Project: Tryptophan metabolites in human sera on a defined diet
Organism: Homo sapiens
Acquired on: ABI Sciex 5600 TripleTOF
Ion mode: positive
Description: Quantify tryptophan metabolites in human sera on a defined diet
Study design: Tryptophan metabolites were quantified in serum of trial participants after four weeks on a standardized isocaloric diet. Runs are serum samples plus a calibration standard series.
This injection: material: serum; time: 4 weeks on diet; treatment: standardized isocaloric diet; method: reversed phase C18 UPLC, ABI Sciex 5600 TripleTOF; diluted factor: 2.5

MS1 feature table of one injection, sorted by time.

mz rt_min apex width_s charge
277.171 12.96 1.4e2 25 -
254.240 12.96 1.4e2 34 -
183.155 12.96 1.2e2 21 -
239.187 13.00 7.9e2 11 -
349.227 13.00 2.7e2 46 -
355.331 13.00 2.4e2 11 -
172.150 13.00 2.1e2 62 -
203.199 13.00 1.9e2 32 -
307.185 13.00 1.6e2 16 -
277.205 13.00 1.4e2 23 -
407.290 13.00 1.4e2 18 -
186.166 13.00 1.4e2 18 -
191.198 13.00 1.0e2 16 -
315.211 13.00 9.4e1 14 -
239.225 13.03 5.7e2 11 -
281.278 13.03 4.8e2 23 -
221.211 13.03 4.5e2 9 -
403.282 13.03 4.0e2 14 -
163.127 13.03 2.7e2 14 -
379.217 13.03 2.1e2 25 -
363.251 13.03 1.7e2 16 -
405.267 13.03 1.4e2 30 -
234.116 13.03 1.2e2 25 -
404.321 13.07 3.5e2 25 -
447.286 13.07 2.8e2 9 -
368.223 13.07 2.2e2 28 -
393.257 13.07 1.3e2 14 -
349.277 13.07 1.0e2 16 -
291.188 13.11 6.2e2 14 -
344.282 13.11 6.1e2 30 -
485.366 13.11 2.9e2 16 -
251.225 13.11 2.6e2 28 -
319.225 13.11 2.6e2 23 -
311.254 13.11 2.3e2 39 -
410.808 13.11 1.8e2 18 -
301.172 13.11 1.8e2 23 -
299.292 13.11 1.4e2 18 -
477.301 13.11 1.0e2 18 -
186.203 13.15 5.7e2 16 -
153.141 13.15 2.0e2 18 -
415.363 13.19 7.7e2 9 -
447.326 13.19 7.4e2 18 2
359.263 13.19 6.3e2 14 -
478.383 13.19 4.7e2 28 -
403.796 13.19 3.7e2 18 -
335.259 13.19 3.7e2 14 -
351.252 13.19 3.3e2 53 -
305.191 13.19 3.2e2 94 -
237.171 13.19 3.0e2 18 -
398.807 13.19 2.9e2 53 -
400.815 13.19 2.9e2 14 -
435.284 13.19 2.8e2 9 -
416.315 13.19 2.7e2 30 -
265.206 13.19 2.5e2 18 -
184.091 13.19 2.2e2 103 -
436.333 13.19 2.2e2 23 -
469.842 13.19 2.2e2 12 -
237.208 13.19 2.2e2 21 -
309.201 13.19 1.9e2 30 -
321.239 13.19 1.7e2 46 -
227.223 13.19 1.7e2 9 -
149.146 13.19 1.5e2 37 -
335.220 13.19 1.2e2 18 -
423.283 13.23 7.3e2 37 -
340.320 13.23 6.1e2 18 -
322.309 13.23 5.2e2 11 -
430.425 13.23 4.2e2 16 -
279.227 13.23 3.6e2 16 -
309.238 13.23 3.4e2 25 -
371.358 13.23 3.1e2 53 2
299.327 13.23 2.5e2 23 -
409.298 13.23 2.4e2 30 -
436.390 13.23 2.3e2 34 -
337.202 13.23 2.2e2 28 -
163.163 13.23 2.0e2 44 -
255.277 13.23 2.0e2 21 -
363.219 13.23 1.9e2 32 -
293.242 13.26 4.8e2 7 -
421.387 13.26 4.4e2 16 -
281.277 13.26 3.6e2 14 -
213.169 13.26 3.4e2 7 -
355.303 13.26 3.1e2 7 -
351.216 13.26 2.6e2 21 -
282.307 13.26 2.0e2 9 -
398.888 13.26 1.6e2 87 -
437.300 13.30 7.2e2 18 1
448.336 13.30 4.7e2 14 -
481.365 13.30 3.4e2 16 -
477.413 13.30 2.8e2 23 -
341.347 13.30 1.9e2 21 -
351.338 13.30 1.7e2 32 -
243.235 13.34 5.8e2 21 -
221.175 13.34 5.0e2 9 -
275.222 13.34 4.6e2 16 -
52.021 13.34 4.0e2 14 -
255.222 13.34 3.7e2 21 -
307.221 13.34 2.2e2 57 -
153.105 13.34 2.2e2 18 -
155.120 13.34 2.0e2 53 -
470.423 13.38 8.1e2 9 -
296.326 13.38 5.2e2 16 1
480.361 13.42 7.4e2 32 -
495.888 13.42 7.2e2 14 -
465.355 13.42 7.0e2 14 2
431.436 13.42 5.6e2 57 1
263.226 13.42 5.0e2 11 -
255.258 13.42 2.4e2 9 -
466.367 13.42 2.4e2 18 -
462.878 13.42 2.3e2 9 -
484.893 13.42 1.3e2 21 -
209.174 13.42 1.2e2 14 -
451.283 13.42 1.1e2 11 -
378.364 13.42 1.0e2 25 -
421.328 13.46 7.7e2 14 2
429.840 13.46 7.5e2 12 -
449.341 13.46 3.1e2 14 -
253.241 13.46 2.1e2 9 -
333.241 13.46 2.1e2 32 -
323.296 13.46 1.6e2 23 -
235.194 13.46 1.4e2 32 -
217.216 13.46 1.0e2 16 -
312.287 13.49 7.9e2 9 -
407.826 13.49 6.5e2 9 -
367.248 13.49 5.5e2 16 -
377.295 13.49 5.3e2 9 -
419.360 13.49 5.0e2 51 1
415.316 13.49 4.4e2 18 -
383.348 13.49 4.3e2 25 -
276.262 13.49 3.9e2 28 -
399.813 13.49 3.8e2 21 -
159.153 13.49 3.5e2 9 -
326.340 13.49 3.3e2 18 -
199.190 13.49 2.8e2 23 -
323.253 13.49 2.4e2 48 -
339.212 13.49 1.9e2 18 -
325.274 13.49 1.6e2 23 -
279.220 13.49 1.2e2 11 -
464.366 13.53 7.1e2 9 -
366.338 13.53 6.9e2 18 -
344.354 13.53 6.5e2 16 -
367.340 13.53 4.7e2 28 -
441.344 13.53 4.6e2 30 -
384.362 13.53 4.0e2 28 -
251.190 13.53 3.1e2 23 -
385.352 13.53 3.0e2 39 -
467.427 13.53 2.8e2 28 -
373.313 13.53 2.7e2 30 -
435.320 13.53 2.1e2 30 -
372.401 13.53 2.1e2 23 -
401.387 13.53 1.4e2 18 -
395.280 13.53 1.3e2 9 -
149.146 13.57 4.5e2 9 -
179.196 13.57 4.2e2 25 -
211.132 13.57 2.1e2 18 -
283.300 13.57 2.0e2 12 -
342.337 13.61 5.4e2 25 -
378.303 13.61 4.8e2 18 -
324.324 13.61 3.9e2 16 -
435.405 13.61 3.9e2 11 -
343.369 13.61 3.5e2 18 -
489.412 13.61 3.1e2 18 -
405.381 13.61 3.1e2 21 -
455.422 13.61 2.8e2 28 -
277.209 13.61 1.9e2 21 -
113.141 13.61 1.2e2 51 -
153.141 13.61 1.1e2 55 -
494.886 13.65 6.4e2 9 -
380.319 13.65 6.1e2 11 -
269.239 13.65 4.4e2 11 -
491.903 13.65 4.3e2 9 -
223.191 13.65 4.0e2 14 -
365.234 13.65 3.8e2 11 -
449.338 13.65 3.2e2 11 -
207.194 13.65 2.8e2 18 -
338.305 13.65 2.5e2 18 -
299.326 13.65 2.4e2 16 -
211.190 13.65 2.3e2 23 -
69.049 13.65 1.9e2 99 -
426.333 13.65 1.7e2 9 -
193.177 13.65 1.6e2 32 -
282.277 13.65 1.6e2 23 -
349.326 13.65 1.5e2 18 -
165.106 13.65 1.3e2 37 -
356.332 13.65 1.3e2 18 -
301.175 13.65 1.2e2 32 -
151.125 13.65 1.1e2 18 -
126.971 13.65 9.3e1 28 -
414.321 13.69 7.5e2 14 -
361.312 13.69 6.5e2 18 -
214.201 13.69 6.3e2 9 -
429.332 13.69 5.7e2 14 -
408.353 13.69 3.7e2 16 -
469.888 13.69 3.5e2 9 2
196.189 13.69 2.2e2 37 -
329.265 13.69 1.5e2 16 -
179.160 13.72 5.9e2 14 -
443.396 13.72 3.8e2 9 -
437.319 13.72 2.9e2 11 -
299.249 13.72 2.8e2 23 -
161.147 13.72 2.7e2 21 -
226.203 13.72 2.6e2 18 -
251.220 13.72 1.5e2 16 -
145.135 13.72 1.5e2 83 -
81.076 13.72 1.2e2 18 -
165.179 13.76 6.3e2 21 -
198.205 13.76 5.5e2 14 -
415.330 13.76 5.4e2 16 -
335.162 13.76 5.3e2 30 -
237.207 13.76 5.1e2 7 -
200.183 13.76 4.8e2 16 -
210.207 13.76 4.4e2 28 -
142.134 13.76 4.2e2 21 -
183.156 13.76 3.6e2 11 -
403.827 13.76 3.5e2 18 -
184.187 13.76 3.3e2 25 -
151.161 13.76 3.2e2 21 -
224.223 13.76 3.2e2 16 -
170.170 13.76 3.2e2 11 -
156.153 13.76 3.0e2 25 -
175.164 13.76 3.0e2 37 -
123.128 13.76 2.8e2 9 -
137.144 13.76 2.7e2 7 -
121.111 13.76 2.7e2 21 -
238.240 13.76 2.3e2 9 -
181.176 13.76 2.1e2 21 -
251.262 13.76 1.9e2 21 -
95.093 13.76 1.6e2 34 -
147.129 13.76 1.4e2 34 -
186.167 13.80 6.8e2 7 -
53.016 13.80 5.0e2 25 -
288.665 13.80 4.7e2 11 -
55.045 13.80 3.3e2 25 -
397.351 13.84 5.2e2 12 -
415.365 13.84 4.9e2 14 -
491.429 13.84 2.7e2 30 -
349.221 13.84 2.0e2 41 -
67.033 13.88 6.5e2 21 -
172.149 13.88 5.9e2 9 -
406.319 13.88 5.1e2 14 -
155.121 13.88 4.9e2 14 -
414.833 13.88 4.8e2 11 -
392.819 13.88 3.0e2 14 -
493.374 13.88 2.7e2 16 -
219.233 13.88 2.1e2 14 -
478.701 13.88 1.9e2 16 -
423.818 13.88 1.4e2 37 -
381.268 13.92 6.8e2 11 1
392.331 13.92 6.8e2 16 -
490.901 13.92 5.0e2 14 -
441.347 13.92 4.1e2 18 -
459.407 13.92 3.4e2 7 -
449.418 13.92 3.2e2 9 -
423.397 13.92 3.2e2 12 -
467.314 13.92 2.7e2 14 -
243.236 13.92 2.3e2 25 -
455.013 13.92 1.7e2 14 -
284.289 13.92 1.7e2 18 -
382.482 13.92 1.5e2 12 -
341.132 13.92 1.4e2 34 -
354.344 13.92 1.1e2 18 -
379.252 13.95 6.3e2 7 -
357.268 13.95 4.6e2 16 -
204.158 13.95 4.3e2 11 -
335.257 13.95 3.4e2 14 -
456.668 13.95 3.0e2 14 3
342.338 13.99 6.3e2 9 -
341.352 13.99 6.1e2 9 -
471.348 13.99 6.0e2 16 -
476.896 13.99 4.1e2 18 2
498.914 13.99 3.9e2 11 -
334.250 13.99 3.9e2 11 -
371.229 13.99 3.7e2 9 -
441.989 13.99 3.2e2 11 3
470.362 13.99 1.8e2 21 -
381.313 13.99 1.8e2 21 -
391.378 13.99 1.5e2 37 -
393.272 13.99 1.3e2 18 -
233.250 13.99 9.3e1 41 -
335.286 13.99 9.2e1 18 -
131.118 13.99 7.9e1 30 -
454.883 14.03 3.4e2 9 -
203.185 14.03 2.5e2 48 -
261.177 14.03 2.5e2 16 -
368.225 14.03 2.3e2 51 -
305.265 14.03 2.0e2 28 -
220.202 14.03 1.3e2 60 -
464.350 14.03 1.3e2 18 -
189.167 14.03 1.2e2 14 -
416.832 14.03 9.5e1 16 -
173.169 14.03 8.0e1 55 -
115.121 14.03 7.8e1 41 -
249.209 14.07 4.3e2 18 -
483.377 14.07 3.1e2 11 -
253.242 14.07 2.8e2 32 -
411.385 14.07 2.2e2 16 -
369.223 14.07 1.0e2 16 -
397.320 14.07 9.2e1 21 -
226.239 14.11 4.0e2 11 -
293.239 14.11 3.9e2 32 -
254.239 14.11 3.2e2 16 -
199.189 14.11 2.0e2 30 -
459.299 14.15 5.9e2 16 -
481.332 14.15 3.8e2 16 -
487.384 14.22 7.0e2 21 2
469.375 14.22 4.0e2 12 -
269.238 14.22 3.4e2 18 -
421.325 14.22 3.1e2 18 -
413.831 14.22 2.3e2 12 -
163.090 14.22 1.7e2 21 -
410.848 14.22 1.3e2 12 -
275.195 14.22 9.1e1 18 -
313.269 14.26 6.7e2 9 -
414.316 14.26 6.3e2 11 -
447.396 14.26 6.2e2 25 1
421.842 14.26 4.5e2 14 1
476.018 14.26 3.1e2 14 -
461.674 14.26 2.9e2 9 -
226.203 14.26 2.7e2 11 -
491.026 14.26 2.2e2 9 -
304.257 14.26 2.2e2 11 -
383.337 14.26 1.9e2 16 -
400.318 14.26 1.8e2 14 -
380.318 14.26 1.6e2 11 -
173.152 14.26 1.1e2 23 -
310.271 14.26 9.8e1 37 -
334.287 14.30 8.2e2 11 -
488.377 14.30 6.0e2 16 -
198.204 14.30 5.9e2 11 -
444.381 14.30 5.5e2 9 -
214.200 14.30 3.8e2 11 -
449.412 14.30 3.3e2 7 -
497.910 14.30 3.1e2 11 -
419.364 14.30 2.9e2 14 -
420.367 14.30 1.8e2 18 -
338.305 14.30 1.7e2 21 -
361.206 14.30 1.5e2 16 -
483.368 14.30 1.5e2 28 -
373.347 14.30 1.1e2 14 -
197.173 14.30 1.1e2 14 -
359.331 14.30 6.8e1 11 -
497.879 14.34 8.3e2 18 2
477.374 14.34 6.8e2 18 -
437.375 14.34 5.8e2 18 -
455.387 14.34 4.9e2 16 -
495.399 14.34 4.3e2 16 -
380.290 14.34 3.1e2 18 -
212.186 14.34 3.0e2 9 -
184.187 14.34 2.4e2 16 -
200.184 14.34 2.2e2 14 -
193.141 14.34 2.1e2 14 -
165.142 14.34 2.0e2 14 -
181.175 14.34 1.6e2 51 -
153.104 14.34 9.2e1 28 -
355.285 14.34 8.7e1 11 -
135.092 14.34 6.4e1 28 -
143.972 14.34 5.6e1 18 -
315.251 14.38 4.2e2 16 -
483.907 14.38 2.3e2 16 -
371.229 14.41 7.4e2 14 1
486.384 14.41 7.4e2 18 2
353.217 14.41 6.2e2 11 -
273.250 14.41 3.2e2 9 -
462.350 14.41 2.6e2 21 -
475.892 14.41 2.6e2 14 -
417.382 14.41 2.2e2 21 -
273.196 14.41 1.8e2 25 -
186.167 14.41 1.4e2 18 -
245.252 14.45 4.8e2 16 -
415.199 14.45 3.5e2 14 -
340.340 14.45 3.1e2 14 1
291.262 14.45 1.5e2 14 -
373.138 14.45 1.1e2 11 -
351.343 14.45 9.0e1 30 -
472.883 14.49 7.8e2 12 2
494.898 14.49 7.0e2 18 -
495.367 14.49 6.8e2 12 -
279.189 14.49 5.4e2 14 1
223.192 14.49 4.8e2 9 -
464.870 14.49 4.0e2 14 -
205.179 14.49 1.7e2 16 -
372.406 14.49 1.3e2 9 -
136.074 14.49 8.9e1 25 -
389.313 14.53 4.9e2 25 -
431.358 14.53 3.3e2 14 2
343.370 14.53 2.6e2 21 -
273.287 14.53 2.1e2 21 -
462.393 14.53 1.8e2 16 -
291.299 14.57 5.3e2 23 1
207.195 14.57 5.3e2 9 -
297.275 14.57 4.2e2 11 -
194.134 14.57 4.0e2 21 -
450.868 14.57 3.6e2 14 -
310.340 14.57 3.1e2 32 -
189.181 14.57 2.6e2 9 -
225.207 14.57 2.3e2 28 -
277.244 14.57 2.0e2 57 -
104.115 14.57 1.9e2 21 -
493.717 14.57 1.7e2 14 3
407.288 14.57 1.7e2 9 -
479.039 14.57 1.7e2 14 -
